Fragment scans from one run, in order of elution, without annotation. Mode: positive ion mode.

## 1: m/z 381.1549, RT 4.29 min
mz,intensity
381.160,100
363.150,60
317.140,51
349.139,43
345.135,40
363.109,40
299.128,34
257.118,34
364.141,33
243.102,32
335.153,31
317.103,31
303.127,29
215.107,29
335.114,29
285.114,28
289.109,27
229.123,27

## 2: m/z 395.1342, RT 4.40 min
mz,intensity
395.132,100
377.124,32
377.165,22
331.118,21
313.143,20
349.129,19
257.118,19
331.155,19
359.150,17
303.123,17
285.112,17
271.096,17
359.112,17
243.102,17
271.132,15
215.107,14
363.157,14
289.107,14

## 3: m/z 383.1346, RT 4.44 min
mz,intensity
383.130,100
319.119,57
365.126,51
231.102,43
259.097,43
273.113,43
301.144,39
301.108,39
365.165,39
347.151,37
213.091,36
347.113,36
215.107,35
245.117,35
337.130,35
203.107,33
305.104,33
173.096,32

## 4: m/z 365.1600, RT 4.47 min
mz,intensity
347.156,100
347.116,98
301.145,79
329.140,71
301.109,68
319.120,64
333.145,62
227.107,61
241.123,55
319.157,53
255.139,49
283.133,48
273.114,47
199.112,45
185.097,45
213.091,44
287.126,44
213.127,44

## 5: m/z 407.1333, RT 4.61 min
mz,intensity
407.133,100
389.166,20
389.124,17
361.127,12
343.158,11
343.119,11
269.118,10
325.144,10
371.154,9
297.113,9
241.123,9
315.125,9
213.091,9
239.107,9
255.102,9
329.142,8
227.108,8
375.159,8

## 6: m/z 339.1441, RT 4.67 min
mz,intensity
339.148,100
275.128,80
321.136,79
215.107,57
303.124,54
173.096,52
257.117,50
187.112,49
229.122,48
293.140,48
233.116,47
261.109,44
201.091,43
307.128,42
322.131,37
159.081,37
189.091,37
145.102,36

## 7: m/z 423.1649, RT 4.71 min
mz,intensity
423.169,100
405.160,59
359.152,35
391.146,29
387.145,28
377.166,27
341.139,27
299.129,25
327.124,25
227.107,25
405.117,24
331.120,24
285.113,24
345.136,23
313.113,23
253.123,23
313.144,22
271.135,22

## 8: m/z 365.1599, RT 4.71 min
mz,intensity
347.153,100
301.144,86
347.113,64
301.108,61
329.140,56
259.133,55
333.144,53
255.138,51
241.123,51
283.133,51
245.117,50
287.130,50
227.107,48
273.113,46
259.096,46
319.119,45
157.101,44
199.112,42

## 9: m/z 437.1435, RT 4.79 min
mz,intensity
437.139,100
419.184,16
419.134,16
373.126,14
401.166,13
313.108,11
373.173,11
391.134,11
355.158,11
239.108,10
241.123,10
227.107,10
405.116,10
295.134,9
299.129,9
257.117,9
341.140,9
225.092,9

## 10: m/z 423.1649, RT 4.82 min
mz,intensity
423.168,100
405.159,47
359.152,34
341.139,32
391.148,29
387.145,28
313.144,26
299.129,24
285.113,23
345.136,22
405.117,21
229.087,20
239.108,19
377.164,19
253.123,18
281.118,18
327.124,17
257.116,16

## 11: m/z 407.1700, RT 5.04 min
mz,intensity
407.173,100
389.166,41
343.155,27
371.151,24
389.124,21
325.144,20
283.133,19
329.140,19
343.118,17
269.118,17
315.160,17
361.167,16
311.129,16
227.107,16
297.149,15
301.145,15
315.123,15
375.156,15

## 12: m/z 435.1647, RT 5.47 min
mz,intensity
435.169,100
417.152,16
311.128,13
371.152,10
325.144,9
269.117,8
399.138,8
329.139,8
357.134,7
283.133,7
297.113,7
389.159,7
343.156,7
267.139,6
157.101,6
241.122,6
339.123,6
353.138,6

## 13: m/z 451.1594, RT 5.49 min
mz,intensity
451.157,100
433.140,14
387.141,13
327.123,11
419.132,10
373.126,10
415.182,10
309.111,10
341.139,9
369.174,9
313.143,9
355.154,8
405.151,8
227.108,8
295.132,8
281.117,8
433.201,8
285.112,8

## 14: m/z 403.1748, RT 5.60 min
mz,intensity
387.140,100
341.139,64
359.148,64
341.176,60
387.184,59
369.173,52
327.122,50
313.145,50
299.129,50
267.139,47
281.117,44
253.124,43
295.133,41
323.128,40
239.108,40
281.154,38
345.135,38
241.123,37

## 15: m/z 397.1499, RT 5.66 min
mz,intensity
397.147,100
333.133,43
273.112,39
379.134,33
319.118,32
361.165,32
301.144,32
245.118,31
241.122,30
333.170,29
189.091,29
287.128,29
231.102,28
301.107,28
379.181,27
227.107,27
351.144,27
213.092,26

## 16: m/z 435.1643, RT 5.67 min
mz,intensity
435.169,100
417.151,15
371.146,9
389.158,9
357.133,9
311.129,9
325.144,8
283.133,8
371.192,8
339.125,8
329.138,7
241.122,7
311.164,7
399.137,7
403.142,7
223.112,7
227.107,6
353.176,6

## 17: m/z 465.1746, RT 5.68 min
mz,intensity
465.181,100
447.162,17
401.159,13
341.139,13
387.141,12
429.201,12
369.131,10
433.151,10
355.155,10
313.144,9
323.128,9
239.108,9
299.128,9
267.140,9
257.118,8
211.113,8
109.065,8
383.149,8

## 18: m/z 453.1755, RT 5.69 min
mz,intensity
329.139,100
417.149,99
357.132,95
389.160,93
241.123,92
375.143,90
421.153,81
227.107,81
311.128,80
371.148,77
269.118,76
435.166,73
403.135,71
297.113,71
173.096,70
283.133,70
123.081,68
267.138,64

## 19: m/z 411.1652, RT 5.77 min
mz,intensity
411.170,100
315.123,53
333.134,45
393.151,43
287.128,43
375.141,42
273.113,40
241.123,38
347.150,36
269.117,36
245.117,36
329.139,35
259.134,34
227.107,34
255.102,32
365.160,30
361.129,30
301.144,29

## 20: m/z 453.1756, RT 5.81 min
mz,intensity
453.182,100
357.134,19
375.143,18
435.160,18
311.128,17
389.158,17
329.139,17
269.118,15
315.123,15
173.096,14
421.151,14
211.113,14
283.133,14
343.155,14
297.113,13
273.112,13
339.122,12
297.144,12

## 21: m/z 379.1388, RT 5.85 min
mz,intensity
379.137,100
361.166,29
315.160,24
343.155,21
301.144,18
255.138,18
361.128,17
241.123,17
283.133,15
297.149,15
315.123,15
287.129,14
227.108,13
333.171,13
213.128,13
269.154,13
199.112,13
229.123,13

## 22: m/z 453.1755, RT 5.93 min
mz,intensity
453.181,100
329.139,18
347.149,16
375.143,16
227.107,16
283.133,16
435.162,15
311.128,15
357.134,14
297.113,13
389.157,13
421.152,13
123.081,12
211.112,12
287.128,12
255.137,11
343.155,11
173.096,11

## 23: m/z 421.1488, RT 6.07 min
mz,intensity
421.147,100
403.180,19
357.170,15
385.166,12
343.155,12
255.139,11
339.159,10
403.137,10
283.133,10
297.149,9
325.144,9
329.139,9
269.118,8
311.128,8
315.160,8
279.138,8
255.102,8
361.168,8

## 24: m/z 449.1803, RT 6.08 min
mz,intensity
431.170,100
385.164,72
325.143,68
403.177,62
297.149,55
413.152,54
353.139,54
283.134,52
241.122,52
417.162,51
93.070,49
389.160,48
225.127,47
215.107,47
405.154,46
267.139,45
371.150,45
157.101,44

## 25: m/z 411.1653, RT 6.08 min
mz,intensity
411.169,100
393.152,61
287.128,58
315.123,55
347.150,54
245.118,46
333.134,45
241.123,44
227.107,44
269.118,42
273.113,41
315.160,40
199.112,38
259.133,37
255.101,36
301.144,36
361.128,35
301.107,34

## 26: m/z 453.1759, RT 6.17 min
mz,intensity
453.180,100
435.159,21
357.132,18
329.138,18
269.118,17
173.096,17
375.142,16
389.154,16
109.065,16
315.124,16
311.128,16
297.113,15
123.080,15
119.086,15
135.081,15
283.134,15
189.091,15
287.128,15

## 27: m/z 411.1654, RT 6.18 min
mz,intensity
411.168,100
333.134,56
315.123,47
287.128,45
315.160,39
393.149,39
227.108,36
173.096,36
273.113,36
347.150,35
269.118,35
241.123,35
259.133,34
379.138,34
301.144,32
305.139,32
301.108,31
245.117,30

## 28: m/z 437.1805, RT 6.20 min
mz,intensity
419.168,100
341.139,75
373.165,69
313.144,67
359.150,63
355.154,62
299.129,60
281.118,58
267.139,55
295.134,55
391.174,51
253.123,51
405.161,44
331.155,44
225.128,44
271.133,43
107.086,43
401.155,43

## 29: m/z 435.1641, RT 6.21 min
mz,intensity
435.163,100
417.144,13
417.202,13
371.189,9
283.133,8
227.107,8
311.127,8
325.143,8
357.133,8
389.156,7
297.149,7
339.159,7
343.154,7
157.101,7
329.138,7
353.175,7
403.134,7
241.123,7

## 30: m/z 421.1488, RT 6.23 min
mz,intensity
421.147,100
403.177,20
357.170,15
343.154,12
325.144,11
297.149,11
283.134,9
311.165,9
315.160,9
385.163,9
339.160,8
269.154,8
227.107,8
375.183,8
329.171,8
389.166,8
255.138,8
241.123,7

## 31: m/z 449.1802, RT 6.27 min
mz,intensity
431.166,100
385.162,64
417.154,62
371.149,62
311.128,60
227.108,52
325.144,51
297.149,51
173.097,46
307.134,43
283.134,43
189.091,42
403.175,42
135.081,41
431.215,41
223.112,41
269.119,41
217.086,40

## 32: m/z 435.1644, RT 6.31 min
mz,intensity
435.161,100
417.145,12
417.201,10
371.188,9
357.173,8
403.136,7
399.183,7
357.132,7
297.147,6
311.164,6
339.160,6
311.127,6
283.132,6
353.175,6
373.161,6
211.112,6
119.086,6
329.137,6

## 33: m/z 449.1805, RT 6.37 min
mz,intensity
449.187,100
431.166,14
385.162,11
325.144,11
417.158,10
371.149,9
353.139,8
311.128,8
343.155,7
255.139,7
265.122,7
173.096,7
279.138,7
269.117,7
297.149,7
223.113,7
311.165,7
269.152,7

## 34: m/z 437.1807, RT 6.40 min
mz,intensity
437.187,100
419.166,18
313.144,18
359.149,17
341.138,17
373.165,16
355.154,15
299.129,14
401.154,13
271.133,13
405.159,12
327.160,12
281.117,12
295.134,12
267.140,12
331.155,12
225.128,12
377.161,11

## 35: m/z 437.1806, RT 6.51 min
mz,intensity
419.168,100
359.150,84
341.139,80
373.163,78
271.133,73
401.152,68
109.065,68
313.144,68
285.149,62
405.155,62
295.133,61
267.139,59
327.159,58
355.152,56
391.178,56
225.128,56
299.128,56
377.158,56

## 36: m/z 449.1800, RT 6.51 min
mz,intensity
449.185,100
431.164,14
325.144,10
385.161,8
417.153,8
371.147,7
241.123,7
357.171,7
367.153,7
297.149,7
211.113,7
311.165,6
161.097,6
293.153,6
227.108,6
123.081,6
413.200,6
399.139,6

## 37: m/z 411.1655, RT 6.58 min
mz,intensity
411.169,100
315.123,43
333.134,37
315.160,35
393.148,34
287.128,33
227.107,33
273.111,32
255.139,31
173.096,31
245.118,28
229.123,28
375.183,26
163.075,26
199.113,26
157.101,25
259.134,25
301.144,25

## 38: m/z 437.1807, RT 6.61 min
mz,intensity
437.186,100
359.149,17
419.167,17
313.144,15
373.163,14
341.139,13
253.123,13
391.175,13
299.128,12
355.154,11
405.153,11
215.107,11
267.138,10
387.144,10
257.119,10
295.133,10
377.161,10
327.159,10

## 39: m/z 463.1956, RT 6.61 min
mz,intensity
463.202,100
445.186,23
399.183,14
279.139,14
119.086,14
367.155,14
307.134,14
189.091,12
281.155,11
385.165,11
381.168,11
211.113,11
295.134,11
339.159,11
293.154,11
135.081,11
199.112,10
93.070,10

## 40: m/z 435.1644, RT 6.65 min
mz,intensity
435.160,100
417.189,11
417.141,10
399.181,8
339.157,8
357.169,7
311.126,7
403.135,7
297.148,7
325.142,7
293.152,7
389.153,7
311.163,6
371.188,6
329.173,6
353.175,6
119.086,6
199.111,6

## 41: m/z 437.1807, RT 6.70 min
mz,intensity
437.185,100
299.128,18
359.150,17
313.144,17
405.154,16
419.166,16
401.154,14
341.140,14
271.134,13
267.139,13
295.134,12
281.118,12
211.112,12
215.108,12
341.170,12
253.124,12
327.160,12
317.138,11

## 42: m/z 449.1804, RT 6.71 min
mz,intensity
449.184,100
431.217,10
325.144,8
417.152,7
413.200,7
403.169,7
343.155,7
157.102,6
431.158,6
173.096,6
371.145,6
119.086,6
389.157,6
367.194,6
385.208,5
385.165,5
107.086,5
95.049,5

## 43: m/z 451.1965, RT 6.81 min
mz,intensity
451.202,100
433.189,39
313.144,29
355.156,27
309.149,27
267.138,25
373.164,25
109.065,24
135.080,22
327.160,21
285.150,21
145.101,21
271.133,20
391.176,20
299.128,19
295.133,19
157.101,19
419.179,19

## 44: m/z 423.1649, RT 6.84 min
mz,intensity
423.160,100
327.157,16
405.198,15
299.163,15
359.184,14
313.142,14
387.183,13
405.145,13
317.137,13
345.132,13
299.126,12
253.124,11
285.147,11
173.096,11
271.131,11
285.110,11
345.172,11
107.086,11

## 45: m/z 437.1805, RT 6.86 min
mz,intensity
437.184,100
419.161,13
359.147,13
419.209,12
341.143,11
341.171,11
313.144,11
299.131,10
211.113,10
229.123,10
171.117,10
285.149,10
331.154,10
401.203,9
373.163,9
201.091,9
299.164,9
161.097,9

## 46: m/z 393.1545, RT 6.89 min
mz,intensity
393.153,100
375.182,19
329.175,18
315.159,17
357.170,16
269.153,14
297.149,13
375.143,13
255.138,13
301.144,13
315.123,12
227.107,12
241.123,12
347.183,11
283.133,11
269.121,11
361.123,11
229.123,11

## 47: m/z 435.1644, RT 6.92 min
mz,intensity
417.196,100
403.133,79
417.151,75
399.179,74
339.160,74
357.171,73
311.164,68
283.133,65
353.175,65
211.113,62
371.189,59
157.102,57
209.134,57
109.065,56
241.123,54
297.149,54
311.127,52
107.086,52

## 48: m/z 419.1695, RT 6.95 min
mz,intensity
419.168,100
401.152,12
401.206,8
383.187,7
355.191,7
295.133,6
267.138,6
387.142,6
341.176,5
355.157,5
253.124,5
373.162,5
281.154,5
157.101,5
359.148,5
341.138,5
239.108,5
313.144,5

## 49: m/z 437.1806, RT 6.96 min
mz,intensity
437.184,100
419.163,18
341.139,14
359.150,14
313.143,12
405.155,12
341.176,11
257.119,10
401.154,10
159.081,10
109.065,10
373.202,10
391.173,9
161.096,9
299.128,9
377.157,9
267.140,9
285.150,9

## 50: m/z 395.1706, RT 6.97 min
mz,intensity
395.174,100
317.139,43
377.157,41
299.128,41
331.154,41
271.133,40
363.144,33
257.118,30
359.149,29
299.164,29
345.134,29
243.138,29
211.112,28
229.123,27
173.096,27
187.112,27
349.165,26
215.107,24

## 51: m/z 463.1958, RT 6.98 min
mz,intensity
445.184,100
431.175,67
325.144,67
119.085,63
279.138,52
367.155,52
403.177,51
385.166,51
267.139,51
161.096,50
159.081,50
145.101,50
109.065,49
159.117,47
417.192,47
215.107,46
237.127,45
95.086,45

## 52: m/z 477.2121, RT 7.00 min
mz,intensity
477.217,100
459.206,21
133.065,19
441.192,19
399.181,18
133.101,17
173.096,17
107.086,16
135.081,15
119.086,15
381.172,15
157.102,15
433.182,14
145.102,14
395.186,14
227.107,14
161.097,14
223.113,13

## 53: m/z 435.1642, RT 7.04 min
mz,intensity
417.195,100
371.187,86
311.164,85
339.160,72
403.132,70
98.097,69
399.181,65
157.101,64
225.129,59
145.102,59
417.151,59
343.154,57
133.101,57
187.111,56
173.097,55
325.144,55
109.065,54
265.126,54

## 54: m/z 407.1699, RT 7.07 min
mz,intensity
407.168,100
389.153,16
241.123,15
255.138,14
343.153,13
329.139,13
389.204,13
375.143,12
301.144,11
269.118,11
283.134,11
371.147,11
361.162,11
315.159,11
311.165,10
283.170,10
343.190,10
311.128,10

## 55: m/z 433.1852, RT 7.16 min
mz,intensity
433.190,100
415.170,13
369.168,7
355.154,7
401.160,7
397.206,6
107.086,6
373.161,6
387.178,6
267.139,6
337.144,6
313.144,6
309.148,6
119.086,6
327.160,6
161.096,5
157.101,5
415.216,5

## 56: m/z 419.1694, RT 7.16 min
mz,intensity
419.167,100
401.202,11
401.151,10
295.169,8
267.138,7
145.102,7
387.141,7
253.125,6
199.112,6
355.188,6
313.179,6
341.170,6
341.137,6
383.189,6
281.153,5
119.086,5
239.142,5
355.152,5

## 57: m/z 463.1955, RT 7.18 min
mz,intensity
445.180,100
385.161,92
119.086,90
431.171,85
123.081,69
161.096,69
189.091,68
339.160,67
325.144,66
109.065,62
367.153,62
399.180,61
81.070,61
135.081,60
133.101,59
265.122,58
145.101,58
203.107,57

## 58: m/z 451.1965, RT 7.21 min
mz,intensity
107.086,100
433.184,97
295.133,91
355.154,88
309.149,86
135.081,84
373.164,83
327.159,80
253.123,79
161.096,75
109.065,74
419.170,74
267.138,72
95.049,70
313.145,70
229.123,70
93.070,68
387.181,68

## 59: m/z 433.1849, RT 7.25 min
mz,intensity
433.190,100
415.170,10
373.164,7
327.159,7
309.148,7
267.139,6
401.161,6
281.154,6
369.167,6
171.117,5
107.086,5
119.086,5
183.118,5
389.195,5
415.216,5
147.080,5
355.192,5
95.049,5

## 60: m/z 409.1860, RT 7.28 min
mz,intensity
331.154,100
391.173,90
285.149,79
313.144,72
271.133,71
345.170,64
373.164,60
229.122,54
359.149,52
253.123,51
299.128,50
243.139,47
257.155,45
303.160,44
225.129,43
171.117,43
173.096,42
107.086,40

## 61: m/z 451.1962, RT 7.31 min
mz,intensity
433.180,100
373.165,82
415.169,78
187.112,76
327.159,75
309.148,74
355.154,72
109.065,69
157.102,66
229.123,65
299.165,65
119.086,62
107.086,62
159.081,61
387.181,61
313.144,61
267.138,61
185.096,60

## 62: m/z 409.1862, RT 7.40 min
mz,intensity
391.173,100
313.144,99
345.171,99
359.150,88
285.149,82
331.154,81
253.123,79
373.162,73
215.107,70
377.159,70
267.139,68
271.134,67
317.140,66
363.180,65
229.123,65
243.138,64
299.128,64
187.112,64

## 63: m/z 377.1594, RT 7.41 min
mz,intensity
377.158,100
359.186,21
271.133,14
331.154,14
331.191,14
299.164,13
313.181,13
299.128,13
359.148,12
271.167,12
313.143,12
341.175,11
229.123,11
171.117,10
225.128,10
257.117,10
253.124,10
285.149,10

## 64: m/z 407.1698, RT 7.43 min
mz,intensity
407.168,100
389.200,18
389.152,13
311.164,13
329.171,12
329.138,12
283.134,12
255.138,11
375.140,11
371.187,11
315.159,10
157.101,10
287.128,10
227.108,10
269.152,10
171.118,9
241.122,9
311.128,9

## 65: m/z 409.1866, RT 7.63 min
mz,intensity
391.172,100
331.154,98
285.149,98
359.149,86
313.144,81
271.134,79
373.164,71
299.128,68
211.113,65
377.159,64
253.124,63
317.139,60
171.117,59
243.139,57
257.154,56
107.086,56
229.124,54
187.112,53

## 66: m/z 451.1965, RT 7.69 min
mz,intensity
433.180,100
373.164,85
415.173,80
107.086,78
419.172,78
267.139,73
133.101,71
327.160,69
95.086,69
109.065,68
295.133,68
119.086,68
157.102,67
355.154,66
175.112,66
121.101,66
123.081,64
253.122,64

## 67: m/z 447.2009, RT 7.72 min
mz,intensity
429.189,100
415.179,72
157.101,70
369.169,64
107.086,61
411.178,61
123.081,59
267.138,59
145.102,58
309.148,56
81.070,55
93.070,54
171.117,54
175.112,54
95.086,54
229.123,52
341.174,52
83.049,52

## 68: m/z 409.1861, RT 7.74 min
mz,intensity
331.154,100
285.149,99
391.173,97
271.133,97
313.144,88
229.123,76
257.118,75
299.128,74
377.160,71
345.171,71
317.139,68
289.145,66
363.181,64
159.117,64
359.149,63
243.139,63
349.165,63
109.065,63

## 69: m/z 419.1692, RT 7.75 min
mz,intensity
419.168,100
401.199,12
341.175,10
355.192,9
401.151,8
295.170,8
373.201,8
323.166,7
253.123,7
157.101,7
383.185,7
299.165,7
211.113,7
241.123,6
107.086,6
387.143,6
313.144,6
173.097,6

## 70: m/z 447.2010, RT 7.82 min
mz,intensity
415.173,100
429.185,88
411.180,69
107.086,69
133.101,65
369.170,64
145.101,63
323.165,62
309.149,61
201.091,59
383.186,57
109.065,56
253.122,55
429.232,55
281.153,55
123.080,55
173.097,52
151.076,51

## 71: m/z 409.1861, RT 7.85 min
mz,intensity
409.191,100
331.154,48
391.173,47
313.144,44
271.133,42
285.149,35
229.123,35
253.123,34
359.147,32
123.081,31
303.159,30
377.157,30
317.139,29
373.164,29
185.132,29
171.117,29
243.138,29
107.086,29

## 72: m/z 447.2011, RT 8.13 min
mz,intensity
447.206,100
429.182,12
133.065,11
369.170,9
119.086,8
107.086,8
415.176,8
123.081,7
121.101,7
323.164,7
105.070,7
147.081,7
95.086,7
173.096,7
109.065,6
171.117,6
295.168,6
383.224,6

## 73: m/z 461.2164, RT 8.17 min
mz,intensity
461.221,100
443.204,16
157.102,14
95.086,13
429.194,13
281.154,13
161.096,12
121.101,12
107.086,12
133.101,12
135.081,11
173.097,11
145.101,11
383.186,11
159.117,11
147.117,10
337.179,10
195.118,10

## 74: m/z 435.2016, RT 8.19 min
mz,intensity
417.185,100
357.170,69
133.102,58
311.165,55
123.081,48
375.180,47
403.176,47
297.149,45
107.086,45
93.070,45
269.154,45
241.123,45
371.184,44
95.086,43
119.086,43
417.233,43
199.112,43
399.180,43

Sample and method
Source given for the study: environmental samples
Mass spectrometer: Q Exactive
Extract: solid phase extraction (PPL), methanol
Material: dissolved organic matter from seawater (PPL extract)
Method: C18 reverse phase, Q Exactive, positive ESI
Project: Lab ETNP 2017 and 2018
